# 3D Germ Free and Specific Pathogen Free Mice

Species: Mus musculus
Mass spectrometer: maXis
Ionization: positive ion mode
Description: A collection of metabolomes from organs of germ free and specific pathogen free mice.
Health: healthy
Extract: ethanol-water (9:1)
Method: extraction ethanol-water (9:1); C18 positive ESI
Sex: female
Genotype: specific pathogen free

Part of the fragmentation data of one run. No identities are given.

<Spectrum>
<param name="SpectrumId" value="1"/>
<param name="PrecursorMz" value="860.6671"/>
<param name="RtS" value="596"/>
<mz>860.6642 770.4826 591.3651 538.3998 537.3958 512.4984 504.4034 491.3457 385.3766 343.2540 341.3391 340.7799 253.0350 244.8369 177.1154 133.0893 112.1225 89.0596</mz>
<intensity>27 16 17 25 100 15 15 15 15 14 23 16 16 16 45 63 16 26</intensity>
</Spectrum>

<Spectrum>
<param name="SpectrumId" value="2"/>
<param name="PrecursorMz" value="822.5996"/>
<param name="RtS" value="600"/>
<mz>822.5955 604.9652 575.0077 537.3910 489.2859 426.3286 413.3338 413.2568 406.3341 319.2249 289.1209 273.0687 269.1346 261.1722 240.1352 214.8347 175.0353 147.0606</mz>
<intensity>100 24 27 58 24 25 26 38 29 28 24 25 31 27 24 25 25 27</intensity>
</Spectrum>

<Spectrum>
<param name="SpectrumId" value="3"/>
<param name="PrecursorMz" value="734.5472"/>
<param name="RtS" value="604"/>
<mz>734.5502 731.7310 713.2177 621.2727 488.3067 477.2913 448.8696 361.3074 357.2269 356.1345 351.1738 345.2057 342.7812 337.1064 317.2431 314.1879 281.1129 190.9260</mz>
<intensity>100 25 22 24 21 25 22 22 23 21 21 21 24 29 25 22 22 23</intensity>
</Spectrum>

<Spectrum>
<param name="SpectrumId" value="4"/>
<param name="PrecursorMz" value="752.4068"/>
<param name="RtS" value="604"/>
<mz>749.5289 748.8469 714.3914 712.3965 711.4556 711.3849 710.3863 709.3801 611.0686 477.3477 428.1742 362.2754 240.9494 189.1257 187.1653 166.1184 133.0860 133.0630</mz>
<intensity>19 19 16 30 23 36 33 100 18 16 16 24 16 18 30 17 15 16</intensity>
</Spectrum>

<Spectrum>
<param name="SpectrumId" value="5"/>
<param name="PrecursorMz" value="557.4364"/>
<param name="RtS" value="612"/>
<mz>557.4344 502.9023 463.8093 415.3532 401.2472 371.1576 329.2489 319.9377 293.0740 277.1491 268.8236 267.1478 239.1432 234.8711 199.1414 196.0594 192.1132 88.0496</mz>
<intensity>100 11 11 11 12 13 10 14 12 11 11 10 12 11 10 10 11 10</intensity>
</Spectrum>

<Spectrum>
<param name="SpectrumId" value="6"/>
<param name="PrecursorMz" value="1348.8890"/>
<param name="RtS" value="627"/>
<mz>1348.8842 968.4076 924.9188 874.8928 797.8281 689.5049 687.4481 686.7036 686.5246 686.4370 685.6841 685.5593 685.4362 665.4631 664.4551 663.7097 663.4423 488.1466</mz>
<intensity>16 5 4 4 5 4 9 5 6 44 4 4 100 16 17 4 10 5</intensity>
</Spectrum>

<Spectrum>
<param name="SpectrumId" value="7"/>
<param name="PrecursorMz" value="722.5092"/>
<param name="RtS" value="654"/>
<mz>720.8430 719.5378 690.0274 686.4235 685.4352 663.4417 609.3871 597.5892 495.2788 394.1013 367.3123 327.1396 305.0961 242.2834 221.0170 217.1158 213.0751 89.0637</mz>
<intensity>24 23 15 16 100 19 18 14 21 14 14 14 14 18 14 15 19 15</intensity>
</Spectrum>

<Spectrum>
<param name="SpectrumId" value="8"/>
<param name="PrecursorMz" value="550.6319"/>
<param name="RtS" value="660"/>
<mz>550.6290 535.5525 493.2891 487.4566 433.4321 417.2515 389.3788 338.1595 319.2621 287.1201 281.0440 245.0561 243.8502 221.0126 163.1527 158.9601 111.1172 107.9695</mz>
<intensity>100 13 16 15 17 16 13 14 16 17 14 14 15 14 13 14 17 18</intensity>
</Spectrum>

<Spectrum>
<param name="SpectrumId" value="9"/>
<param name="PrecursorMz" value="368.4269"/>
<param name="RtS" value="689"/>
<mz>368.4251 366.2399 328.2418 328.1950 325.3311 325.1770 324.1669 284.1708 223.7449 183.2293 172.1129 164.9522 163.0150 133.0859 133.0653 129.0760 123.0438 97.0311</mz>
<intensity>100 8 9 10 8 12 10 9 12 11 13 8 10 10 11 11 10 12</intensity>
</Spectrum>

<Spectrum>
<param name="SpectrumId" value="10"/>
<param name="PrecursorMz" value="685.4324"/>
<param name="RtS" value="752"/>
<mz>685.4313 683.4375 643.4870 573.4801 552.0345 495.4539 459.3673 429.1382 399.1711 375.3240 287.0915 284.9769 208.8906 203.0652 183.2146 123.0782 120.9746 107.0450</mz>
<intensity>100 23 11 11 10 10 10 10 11 11 11 12 12 11 11 10 13 10</intensity>
</Spectrum>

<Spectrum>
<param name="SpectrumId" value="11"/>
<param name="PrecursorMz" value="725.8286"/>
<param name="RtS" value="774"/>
<mz>723.6131 686.4336 685.4355 591.3849 500.0943 389.7681 301.6957 286.9610 280.1161 255.1558 226.9518 207.1338 200.1164 186.1189 163.0026 158.9645 99.0817 87.0486</mz>
<intensity>12 65 100 16 12 12 12 12 12 19 16 12 13 20 12 21 13 13</intensity>
</Spectrum>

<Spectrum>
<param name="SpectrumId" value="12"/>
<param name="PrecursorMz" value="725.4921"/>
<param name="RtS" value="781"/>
<mz>723.5036 686.4367 685.4365 495.8131 419.2286 409.2760 300.2065 281.8559 275.1252 267.1260 234.8293 233.0871 223.8870 206.8996 200.1280 158.9616 139.0771 108.0866</mz>
<intensity>19 63 100 15 14 14 16 16 14 15 16 16 15 15 17 19 14 15</intensity>
</Spectrum>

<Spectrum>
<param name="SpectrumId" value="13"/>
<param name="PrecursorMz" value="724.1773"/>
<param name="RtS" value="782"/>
<mz>722.5346 721.5057 686.9089 686.4372 685.4330 525.8366 485.0559 438.2915 422.2542 359.0543 341.8558 325.2181 273.1755 267.8380 262.9579 261.1667 233.1698 186.1220</mz>
<intensity>13 12 10 33 100 12 10 10 11 11 10 10 12 10 10 14 10 10</intensity>
</Spectrum>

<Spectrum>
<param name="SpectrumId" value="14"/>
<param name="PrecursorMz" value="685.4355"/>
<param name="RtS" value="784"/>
<mz>685.4394 491.0108 472.3566 420.9767 383.0325 325.1404 320.2697 309.0361 299.0699 297.8726 271.2616 256.9519 246.0421 203.1328 181.8994 181.0907 135.0021 96.9252</mz>
<intensity>100 10 12 10 12 10 10 10 11 11 12 10 10 12 10 12 10 17</intensity>
</Spectrum>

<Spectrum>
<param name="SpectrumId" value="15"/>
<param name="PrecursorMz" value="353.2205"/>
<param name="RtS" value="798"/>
<mz>321.2780 272.1502 269.9052 254.1447 231.1436 230.1402 229.1080 200.0667 189.1107 170.8881 169.0390 149.0914 148.0889 145.1603 118.0700 117.0570 115.9627 111.0917</mz>
<intensity>10 8 8 9 25 99 10 9 8 7 9 7 100 8 8 9 9 7</intensity>
</Spectrum>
